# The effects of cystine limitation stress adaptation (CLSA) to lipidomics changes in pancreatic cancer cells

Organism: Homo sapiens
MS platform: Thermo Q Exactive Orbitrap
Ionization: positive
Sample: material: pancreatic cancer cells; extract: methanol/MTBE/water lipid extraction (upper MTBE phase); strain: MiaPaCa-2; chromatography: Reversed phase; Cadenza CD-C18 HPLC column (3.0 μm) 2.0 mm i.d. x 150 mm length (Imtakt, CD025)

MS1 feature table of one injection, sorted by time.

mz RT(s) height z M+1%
814.5381 1017 4.4e6 - -
926.5759 1017 3.6e6 1 73
197.2013 1017 1.0e6 - -
379.2159 1017 9.1e5 - -
328.2483 1017 8.7e5 - -
230.1752 1017 8.0e5 - -
180.1384 1017 7.7e5 - -
518.3328 1017 3.9e5 - -
406.2439 1017 3.7e5 - -
158.1904 1019 5.1e6 - -
712.4915 1019 5.0e6 1 47
171.1493 1019 1.4e6 - -
221.1174 1019 1.3e6 - -
739.5464 1019 1.3e6 - -
419.3159 1019 1.2e6 - -
492.4052 1019 4.0e5 - -
900.5599 1022 2.6e6 - -
756.6247 1022 2.1e6 - -
662.4762 1024 4.8e6 1 45
672.5412 1024 4.3e6 - -
778.5353 1024 3.1e6 1 70
764.5588 1024 2.8e6 1 78
189.1368 1024 1.3e6 - -
767.5424 1024 1.3e6 - -
857.6744 1024 1.2e6 - -
246.1701 1024 9.6e5 - -
199.1887 1024 4.2e5 - -
196.1698 1024 3.8e5 - -
834.5285 1025 6.1e6 1 56
703.5662 1025 2.1e6 - -
348.2383 1025 1.7e6 - -
274.1651 1025 9.7e5 - -
338.3417 1025 9.0e5 - -
183.1017 1025 7.8e5 - -
300.1808 1025 7.1e5 - -
416.3010 1025 4.2e5 - -
808.5147 1028 4.9e6 1 54
406.2801 1028 2.0e6 1 40
432.2959 1028 1.8e6 - -
334.2225 1028 9.3e5 - -
